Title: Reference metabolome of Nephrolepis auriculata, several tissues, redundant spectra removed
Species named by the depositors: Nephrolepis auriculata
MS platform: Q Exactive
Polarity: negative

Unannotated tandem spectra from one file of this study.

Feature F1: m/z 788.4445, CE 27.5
61.9883:999

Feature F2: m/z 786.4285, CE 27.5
61.9883:999

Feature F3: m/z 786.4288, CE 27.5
61.9883:999

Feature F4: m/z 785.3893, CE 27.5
60.9931:211 61.9884:286 78.9589:42 88.9882:999 89.0245:89 223.1340:61

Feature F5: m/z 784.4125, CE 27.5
61.9883:999

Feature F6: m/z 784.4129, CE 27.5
61.9883:999

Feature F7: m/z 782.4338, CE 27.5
61.9883:999

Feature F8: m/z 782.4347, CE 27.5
61.9883:999

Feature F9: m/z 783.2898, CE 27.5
73.0295:46 99.9259:125 116.9287:999 117.0194:71 117.9288:56

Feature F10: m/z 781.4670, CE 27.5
61.9883:999 70.9005:252 70.9045:326 240.8302:165 355.9306:143 376.7787:152 511.9705:148

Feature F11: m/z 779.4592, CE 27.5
59.0138:212 195.1389:93 205.1233:85 223.1340:999 224.1375:78 235.0826:52 253.0930:105 277.2173:953 278.2209:108 459.2234:130

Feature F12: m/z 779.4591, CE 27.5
59.0138:384 61.9884:218 80.9653:68 195.1391:92 205.1237:90 223.1340:999 224.1370:77 253.0930:70 277.2173:529 278.2209:76 459.2239:87

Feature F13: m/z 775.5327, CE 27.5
61.9883:999

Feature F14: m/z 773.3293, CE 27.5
61.9883:74 78.9591:172 96.9602:999 96.9694:214

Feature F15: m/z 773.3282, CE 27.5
78.9591:181 96.9602:999 96.9694:217

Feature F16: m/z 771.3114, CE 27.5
73.0295:43 99.9259:113 116.9287:999 117.0194:66 117.9288:48

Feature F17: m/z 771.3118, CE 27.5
73.0295:43 99.9259:108 116.9287:999 117.0194:77 117.9288:57

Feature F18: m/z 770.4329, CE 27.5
61.9883:999

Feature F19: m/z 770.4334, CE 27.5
61.9883:999

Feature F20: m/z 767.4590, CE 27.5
59.0139:151 61.9883:41 183.1392:53 211.1340:999 212.1372:76 253.0925:75 277.2173:765 278.2204:84 447.2231:58

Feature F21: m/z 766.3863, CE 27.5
61.9883:999

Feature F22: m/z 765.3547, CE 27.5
60.9931:174 88.9881:999 89.0245:110

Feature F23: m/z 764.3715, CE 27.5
61.9883:999

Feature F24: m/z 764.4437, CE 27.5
61.9883:999

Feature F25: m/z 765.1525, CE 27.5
93.0347:230 118.9987:45 119.0504:105 131.0504:91 133.0661:78 145.0296:60 147.0453:179 149.0609:104 159.0452:76 177.0558:999 178.0593:58 265.0353:112 337.0570:56

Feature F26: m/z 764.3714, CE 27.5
61.9883:999

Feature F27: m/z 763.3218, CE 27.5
78.9591:122 79.9574:42 96.9602:999 96.9693:140

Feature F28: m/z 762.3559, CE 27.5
61.9883:999

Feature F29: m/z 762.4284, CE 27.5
61.9883:999

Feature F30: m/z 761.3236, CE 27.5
134.0375:435 137.0245:67 149.0608:137 178.0272:279 193.0506:999 194.0540:57 355.1035:176

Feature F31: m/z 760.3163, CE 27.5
59.0138:54 78.9591:999 96.9696:52 171.0064:588 544.3131:120 716.3196:50

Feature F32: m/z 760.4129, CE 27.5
61.9883:999

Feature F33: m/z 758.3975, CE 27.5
61.9883:999

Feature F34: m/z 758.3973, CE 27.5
61.9883:999

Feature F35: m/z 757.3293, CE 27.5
59.0139:225 119.0504:999 120.0537:62 145.0295:41 285.0409:110

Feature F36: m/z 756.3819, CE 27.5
61.9883:999

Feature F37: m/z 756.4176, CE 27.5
61.9883:999

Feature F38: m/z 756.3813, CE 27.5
61.9883:999

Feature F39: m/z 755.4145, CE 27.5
223.1333:911 277.2169:999 303.9997:736 426.9763:748 477.0173:697 498.0625:883

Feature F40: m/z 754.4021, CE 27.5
61.9883:999

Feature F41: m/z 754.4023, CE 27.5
61.9883:999

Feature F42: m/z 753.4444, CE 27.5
59.0139:184 61.9885:43 195.1395:73 205.1232:96 223.1339:999 224.1374:73 251.2018:722 252.2054:52 253.0922:82 459.2235:193

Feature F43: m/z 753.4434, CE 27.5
59.0138:149 169.1232:54 197.1185:999 198.1217:55 223.1343:41 251.2018:75 253.0927:74 277.2173:492 278.2213:47 433.2088:72

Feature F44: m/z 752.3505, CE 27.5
61.9883:999

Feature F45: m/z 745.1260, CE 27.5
109.0296:999 161.0245:85 193.0507:89 281.0304:44 300.0274:80 463.0884:114

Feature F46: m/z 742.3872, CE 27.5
61.9883:999

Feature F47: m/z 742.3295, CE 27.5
61.9884:999

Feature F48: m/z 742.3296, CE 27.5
61.9883:999

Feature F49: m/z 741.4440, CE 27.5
61.9883:999 63.9926:108 75.0088:52 291.1963:49 309.2072:53 383.2439:44 505.3893:42 697.4532:264 698.4575:60

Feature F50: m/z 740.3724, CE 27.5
61.9883:999

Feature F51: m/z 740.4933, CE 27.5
61.9883:999

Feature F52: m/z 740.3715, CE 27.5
61.9883:999

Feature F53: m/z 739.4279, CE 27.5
59.0138:129 61.9884:51 183.1024:41 183.1393:47 197.1180:111 211.1340:999 212.1373:69 249.1859:464 253.0932:71 279.2327:40 447.2230:72 739.4254:109

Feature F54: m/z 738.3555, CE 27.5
61.9883:999

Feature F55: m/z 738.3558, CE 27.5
61.9883:999

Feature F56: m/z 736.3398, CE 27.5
59.0138:53 61.9883:999

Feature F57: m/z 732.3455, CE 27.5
61.9883:999

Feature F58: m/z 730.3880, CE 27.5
61.9883:999

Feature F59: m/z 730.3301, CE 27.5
61.9883:999

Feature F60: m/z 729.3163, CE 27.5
61.9883:59 71.0138:105 78.9860:72 79.9574:161 80.9652:847 87.0088:41 94.9810:195 106.9810:44 134.9756:42 148.9918:55 152.9863:65 164.9862:131 225.0075:193 729.3159:999
